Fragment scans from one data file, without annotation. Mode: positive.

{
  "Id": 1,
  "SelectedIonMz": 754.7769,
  "peakList": {"80.9486": 100, "82.9457": 20, "96.9225": 32, "98.9198": 9, "112.8963": 6, "120.0045": 2, "150.0148": 4, "177.0262": 2, "206.8954": 2, "216.9246": 29, "218.9217": 7, "232.8985": 8}
}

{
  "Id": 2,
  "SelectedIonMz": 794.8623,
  "peakList": {"74.0971": 3, "83.0613": 4, "102.1284": 100, "103.1317": 4, "116.0534": 13, "157.0843": 5, "172.1167": 8, "284.2957": 7, "355.0724": 4, "371.1648": 10, "401.2903": 4, "445.3168": 6, "489.3434": 7, "533.3702": 9, "577.3969": 9, "621.4227": 9, "665.4492": 10, "685.4396": 16, "701.5496": 3, "709.4752": 9, "715.5507": 10, "753.5022": 5}
}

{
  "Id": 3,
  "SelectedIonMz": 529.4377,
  "peakList": {"83.0612": 4, "102.1283": 100, "103.1318": 4, "116.0534": 12, "157.0845": 5, "172.1167": 7, "284.2958": 6, "355.0730": 4, "371.1646": 9, "401.2903": 4, "445.3167": 6, "489.3432": 7}
}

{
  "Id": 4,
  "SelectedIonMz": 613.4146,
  "peakList": {"102.1283": 100, "103.1317": 4, "157.0845": 5, "284.2956": 6, "550.6296": 7}
}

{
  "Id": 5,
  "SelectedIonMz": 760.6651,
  "peakList": {"57.0707": 16, "59.0600": 3, "71.0863": 3, "74.0971": 2, "85.1019": 3, "89.0605": 3, "102.1283": 73, "103.1317": 3, "116.0534": 8, "157.0845": 3, "172.1167": 5, "184.0742": 100, "185.0778": 3, "284.2957": 5, "355.0726": 3, "371.1646": 8, "401.2902": 3, "445.3165": 5, "489.3434": 5, "533.3705": 6, "550.6290": 5, "577.3964": 6, "621.4225": 6, "625.4831": 3, "665.4489": 7, "685.4392": 11, "701.5486": 2, "709.4750": 7, "715.5503": 7, "753.5023": 6}
}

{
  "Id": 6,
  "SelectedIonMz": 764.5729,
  "peakList": {"59.0600": 4, "74.0971": 3, "102.1283": 100, "103.1317": 4, "130.1595": 2, "157.0845": 5, "158.9654": 2, "284.2957": 7, "371.1646": 10, "489.3434": 6, "550.6290": 7, "621.4225": 7, "665.4489": 10, "685.4392": 15}
}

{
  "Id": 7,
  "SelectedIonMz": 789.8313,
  "peakList": {"59.0604": 42, "90.9775": 21, "107.9676": 15, "146.9827": 10, "158.9652": 23, "357.1489": 23, "371.1646": 100, "537.3901": 6, "564.8550": 8, "599.4977": 5, "616.1480": 10, "625.3949": 8, "669.4324": 13, "671.5272": 8, "701.5492": 19, "713.4520": 4, "721.4798": 4, "723.4893": 14, "771.6046": 6, "775.5746": 6, "780.5533": 21, "782.5695": 84}
}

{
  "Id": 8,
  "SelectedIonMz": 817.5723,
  "peakList": {"71.0863": 3, "83.0613": 3, "89.0604": 3, "102.1283": 74, "103.1317": 3, "157.0845": 4, "184.0741": 100, "185.0777": 3, "284.2956": 4, "355.0723": 3, "401.2901": 3, "445.3169": 4, "489.3436": 5, "533.3700": 6, "550.6296": 5, "577.3967": 5, "621.4232": 6, "625.4810": 2, "665.4493": 5, "685.4393": 11, "715.5504": 7, "760.5838": 3}
}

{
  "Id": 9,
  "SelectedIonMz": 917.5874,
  "peakList": {"71.0863": 42, "83.0612": 44, "401.2902": 36, "445.3165": 65, "489.3434": 75, "533.3705": 91, "542.3403": 20, "564.3539": 17, "577.3964": 91, "621.4225": 92, "665.4489": 100, "709.4750": 98, "745.5825": 5, "753.5023": 79, "759.5764": 12, "785.5804": 4, "797.5296": 57, "841.5569": 39, "885.5836": 30}
}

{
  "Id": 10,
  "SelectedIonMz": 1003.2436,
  "peakList": {"74.0969": 3, "83.0614": 4, "102.1283": 100, "103.1317": 4, "116.0536": 10, "157.0844": 5, "172.1167": 6, "284.2958": 6, "355.0725": 3, "371.1642": 11, "401.2905": 4, "445.3170": 6, "489.3439": 7, "533.3695": 9, "550.6295": 7, "577.3967": 9, "621.4233": 9, "665.4492": 10, "685.4393": 15, "709.4753": 10, "715.5499": 9, "753.5026": 5, "797.5294": 6, "803.6029": 2, "841.5569": 5, "871.5792": 15, "885.5849": 4, "1003.2542": 6}
}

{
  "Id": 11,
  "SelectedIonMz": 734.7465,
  "peakList": {"80.9486": 76, "82.9457": 15, "90.9771": 100, "96.9225": 24, "98.9198": 6, "106.9514": 11, "112.8963": 4, "150.0148": 3, "158.9653": 22, "174.9395": 2, "216.9246": 22, "218.9217": 5, "226.9533": 30, "232.8985": 6, "242.9270": 5}
}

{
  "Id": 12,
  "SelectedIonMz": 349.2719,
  "peakList": {"57.0707": 15, "59.0602": 2, "71.0863": 3, "74.0969": 2, "85.1018": 3, "89.0605": 3, "102.1283": 75, "103.1317": 3, "116.0536": 7, "157.0844": 4, "172.1167": 5, "184.0741": 100, "185.0775": 3, "284.2958": 4}
}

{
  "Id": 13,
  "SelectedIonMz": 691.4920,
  "peakList": {"71.0863": 3, "74.0969": 2, "89.0605": 3, "102.1283": 75, "103.1317": 3, "157.0844": 4, "184.0741": 100, "185.0775": 3, "284.2958": 4, "401.2905": 3, "445.3170": 4, "489.3439": 5, "533.3695": 7, "550.6295": 5, "577.3967": 6, "621.4233": 7, "665.4492": 7, "685.4393": 11}
}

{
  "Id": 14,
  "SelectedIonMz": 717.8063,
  "peakList": {"57.0707": 21, "59.0602": 4, "71.0863": 4, "74.0969": 3, "83.0614": 4, "102.1283": 100, "103.1317": 4, "157.0844": 5, "158.9652": 3, "355.0725": 3, "371.1642": 11, "401.2905": 4, "445.3170": 6, "489.3439": 7, "533.3695": 9, "577.3967": 9, "621.4233": 9, "665.4492": 10, "685.4393": 15, "701.5491": 3, "709.4753": 10}
}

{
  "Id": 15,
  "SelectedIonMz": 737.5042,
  "peakList": {"81.0321": 20, "109.1020": 6, "135.0822": 3, "187.0377": 5, "357.1491": 100, "476.3006": 5, "498.3149": 48, "498.8152": 16, "520.3284": 75, "520.8293": 40, "536.6140": 5, "542.3404": 75, "542.8418": 36, "564.3544": 68, "564.8555": 38, "565.3590": 5, "575.5018": 10, "586.3671": 51, "586.8663": 23, "598.4727": 3, "601.5116": 5, "608.3813": 37, "608.8824": 10, "625.3956": 41, "630.3935": 8, "630.8986": 3, "647.4771": 8, "651.5372": 4, "669.4335": 59, "670.6083": 4, "713.4525": 20, "721.5753": 3, "733.5553": 18}
}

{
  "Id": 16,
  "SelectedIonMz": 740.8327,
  "peakList": {"59.0602": 39, "90.9774": 20, "107.9674": 15, "146.9828": 10, "158.9652": 23, "357.1491": 23, "371.1642": 100, "537.3909": 6, "615.1466": 20, "625.3956": 9, "669.4335": 13, "701.5491": 29, "713.4525": 5, "723.4891": 13}
}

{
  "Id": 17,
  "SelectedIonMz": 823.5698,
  "peakList": {"102.1283": 100, "103.1317": 4, "157.0844": 5, "284.2958": 6, "550.6295": 7, "685.4393": 15}
}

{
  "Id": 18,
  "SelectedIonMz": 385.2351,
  "peakList": {"59.0602": 4, "74.0970": 3, "102.1284": 100, "103.1316": 4, "157.0845": 5, "284.2958": 6, "371.1643": 9}
}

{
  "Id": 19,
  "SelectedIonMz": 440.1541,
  "peakList": {"57.0707": 14, "59.0603": 3, "71.0863": 3, "74.0970": 3, "85.1020": 3, "89.0606": 3, "102.1284": 76, "103.1316": 3, "116.0535": 7, "157.0846": 4, "172.1167": 4, "184.0741": 100, "185.0774": 3, "284.2956": 4, "355.0725": 2, "371.1648": 8, "401.2904": 3}
}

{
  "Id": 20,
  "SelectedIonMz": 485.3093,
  "peakList": {"57.0707": 14, "71.0863": 3, "74.0970": 3, "83.0613": 3, "89.0606": 3, "102.1284": 76, "103.1316": 3, "157.0846": 4, "184.0741": 100, "185.0774": 3, "284.2956": 4, "401.2904": 3, "445.3171": 4}
}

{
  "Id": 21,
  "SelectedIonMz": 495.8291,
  "peakList": {"57.0707": 15, "59.0602": 3, "71.0863": 3, "74.0970": 3, "85.1020": 3, "89.0605": 3, "102.1284": 75, "103.1316": 3, "116.0536": 7, "157.0845": 4, "172.1166": 4, "184.0741": 100, "185.0775": 3, "284.2958": 4, "355.0728": 3, "371.1643": 8, "401.2907": 3, "445.3172": 4, "489.3441": 5}
}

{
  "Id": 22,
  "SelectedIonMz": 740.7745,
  "peakList": {"80.9486": 100, "82.9457": 20, "96.9225": 32, "98.9198": 9, "112.8963": 6, "120.0045": 2, "150.0148": 4, "177.0262": 2, "206.8954": 2, "216.9246": 29, "218.9217": 7, "232.8985": 8}
}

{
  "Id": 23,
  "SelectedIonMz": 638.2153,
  "peakList": {"74.0970": 3, "102.1284": 100, "103.1316": 4, "116.0535": 9, "130.1596": 2, "157.0846": 5, "172.1167": 5, "284.2956": 6, "355.0725": 3, "401.2904": 4, "445.3171": 6, "489.3439": 7, "533.3706": 8, "577.3966": 9, "615.1473": 2, "621.4230": 9}
}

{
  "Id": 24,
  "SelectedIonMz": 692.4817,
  "peakList": {"71.0863": 3, "74.0970": 3, "83.0613": 3, "89.0606": 3, "102.1284": 76, "103.1316": 3, "157.0846": 4, "184.0741": 100, "185.0774": 3, "284.2956": 4, "401.2904": 3, "445.3171": 4, "489.3439": 5, "533.3706": 6, "550.6296": 5, "577.3966": 7, "621.4230": 7, "625.4834": 2, "665.4486": 8, "685.4399": 11}
}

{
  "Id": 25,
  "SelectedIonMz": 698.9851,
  "peakList": {"74.0970": 3, "102.1284": 100, "103.1316": 4, "116.0536": 9, "130.1598": 2, "157.0845": 5, "172.1166": 6, "284.2958": 5, "401.2907": 4, "445.3172": 6, "489.3441": 7, "533.3701": 8, "577.3966": 9, "615.1472": 2, "621.4231": 9, "665.4490": 10}
}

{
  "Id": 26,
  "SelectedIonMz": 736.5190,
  "peakList": {"102.1284": 100, "103.1316": 4, "157.0845": 5, "284.2958": 6, "550.6293": 7, "625.4835": 3, "685.4398": 14}
}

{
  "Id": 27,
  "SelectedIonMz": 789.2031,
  "peakList": {"57.0707": 15, "59.0602": 3, "71.0863": 3, "74.0970": 3, "85.1020": 3, "89.0605": 3, "102.1284": 75, "103.1316": 3, "116.0536": 7, "157.0845": 4, "172.1166": 4, "184.0741": 100, "185.0775": 3, "284.2958": 4, "355.0728": 3, "371.1643": 8, "401.2907": 3, "445.3172": 4, "489.3441": 5, "533.3701": 6, "550.6293": 5, "577.3966": 6, "621.4231": 7, "625.4835": 2, "665.4490": 7, "685.4398": 11, "709.4755": 7, "715.5504": 7, "753.5021": 6, "760.5847": 4, "782.5698": 8}
}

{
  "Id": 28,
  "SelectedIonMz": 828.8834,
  "peakList": {"59.0602": 4, "74.0970": 3, "90.9774": 2, "102.1284": 100, "103.1316": 4, "130.1598": 2, "157.0845": 5, "158.9652": 2, "284.2958": 6, "371.1643": 10, "533.3701": 8, "550.6293": 7, "621.4231": 7, "625.4835": 3, "665.4490": 10, "685.4398": 15, "701.5497": 2, "715.5504": 9, "803.6021": 2}
}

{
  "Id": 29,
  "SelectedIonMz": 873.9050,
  "peakList": {"59.0603": 4, "74.0970": 3, "90.9774": 2, "102.1284": 100, "103.1316": 4, "130.1596": 2, "157.0846": 5, "158.9651": 3, "284.2956": 5, "357.1489": 3, "371.1648": 11, "550.6296": 6, "681.3928": 2, "685.4399": 10, "701.5483": 2, "803.6023": 2, "839.7106": 3, "871.5790": 14}
}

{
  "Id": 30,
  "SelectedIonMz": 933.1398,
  "peakList": {"57.0707": 14, "59.0603": 3, "71.0863": 3, "83.0613": 3, "85.1020": 3, "102.1284": 76, "103.1316": 3, "116.0535": 7, "157.0846": 4, "172.1167": 4, "184.0741": 100, "185.0774": 3, "284.2956": 4, "371.1648": 8, "401.2904": 3, "445.3171": 4, "489.3439": 5, "533.3706": 6, "550.6296": 5, "577.3966": 7, "621.4230": 7, "665.4486": 8, "685.4399": 11, "709.4752": 7, "715.5498": 7, "753.5025": 6, "760.5856": 3, "782.5695": 8, "797.5303": 4, "803.6023": 3, "808.5839": 4, "841.5574": 3, "871.5790": 11, "877.7280": 13, "885.5850": 3, "903.7439": 26}
}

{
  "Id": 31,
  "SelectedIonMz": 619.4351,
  "peakList": {"74.0970": 3, "102.1284": 100, "103.1317": 4, "130.1596": 2, "157.0847": 5, "172.1169": 5, "355.0722": 3, "401.2906": 4, "445.3174": 6, "489.3436": 7, "533.3708": 8, "577.3965": 8}
}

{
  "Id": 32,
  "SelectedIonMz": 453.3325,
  "peakList": {"59.0606": 39, "90.9773": 24, "107.9675": 16, "146.9829": 11, "158.9651": 25, "165.0914": 2, "357.1490": 24, "371.1643": 100}
}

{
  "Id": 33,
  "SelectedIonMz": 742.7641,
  "peakList": {"80.9486": 76, "82.9457": 15, "90.9771": 100, "96.9225": 24, "98.9198": 6, "106.9514": 11, "112.8963": 4, "150.0148": 3, "216.9246": 22, "218.9217": 5, "232.8985": 6}
}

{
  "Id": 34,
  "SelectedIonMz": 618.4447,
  "peakList": {"57.0707": 14, "59.0606": 3, "71.0863": 3, "74.0969": 3, "83.0612": 3, "85.1022": 3, "89.0603": 2, "90.9773": 2, "102.1284": 77, "103.1318": 3, "116.0536": 6, "157.0846": 4, "158.9651": 2, "172.1169": 4, "184.0742": 100, "185.0775": 4, "284.2960": 4, "355.0718": 3, "357.1490": 2, "371.1643": 9, "401.2906": 3, "445.3173": 4, "489.3438": 5, "533.3704": 7, "550.6302": 5, "577.3967": 6}
}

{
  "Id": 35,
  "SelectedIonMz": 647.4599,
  "peakList": {"57.0707": 14, "71.0863": 3, "89.0603": 2, "102.1284": 77, "103.1318": 3, "157.0846": 4, "184.0742": 100, "185.0775": 3, "284.2960": 4, "401.2906": 3, "445.3173": 4, "489.3438": 5, "533.3704": 7, "550.6302": 5, "577.3967": 6, "621.4230": 7, "625.4825": 2}
}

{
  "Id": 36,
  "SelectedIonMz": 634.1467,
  "peakList": {"57.0707": 13, "71.0863": 3, "74.0971": 3, "83.0614": 3, "89.0604": 2, "102.1284": 76, "103.1317": 3, "157.0844": 4, "184.0742": 100, "185.0775": 3, "284.2957": 4, "371.1642": 9, "401.2908": 3, "445.3172": 4, "489.3440": 5, "533.3703": 6, "550.6292": 5, "577.3966": 6, "621.4230": 7, "625.4855": 2}
}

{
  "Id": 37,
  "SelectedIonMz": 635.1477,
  "peakList": {"57.0707": 18, "71.0863": 4, "83.0613": 4, "85.1022": 2, "89.0604": 3, "102.1284": 100, "103.1317": 4, "130.1598": 2, "157.0845": 5, "284.2958": 5, "401.2909": 4, "533.3703": 7, "550.6297": 6, "625.4865": 3}
}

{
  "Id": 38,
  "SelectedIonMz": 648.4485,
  "peakList": {"102.1284": 100, "103.1317": 4, "157.0845": 5, "284.2958": 4, "550.6297": 6, "615.1478": 2}
}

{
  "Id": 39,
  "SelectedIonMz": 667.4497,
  "peakList": {"89.0604": 2, "102.1284": 76, "103.1317": 3, "157.0844": 4, "172.1165": 4, "184.0742": 100, "185.0775": 3, "284.2957": 3, "401.2908": 3, "445.3172": 4, "489.3440": 5, "533.3703": 6, "550.6292": 5, "577.3966": 6, "621.4230": 7, "625.4855": 2, "665.4492": 8}
}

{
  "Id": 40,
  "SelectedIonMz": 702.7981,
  "peakList": {"59.0606": 5, "74.0971": 3, "83.0613": 4, "102.1284": 100, "103.1317": 4, "130.1598": 2, "157.0845": 5, "158.9652": 3, "355.0719": 3, "371.1642": 11, "401.2909": 4, "445.3170": 6, "489.3437": 7, "533.3703": 8, "550.6297": 6, "577.3967": 8, "615.1478": 2, "621.4231": 9, "665.4489": 10, "685.4398": 14}
}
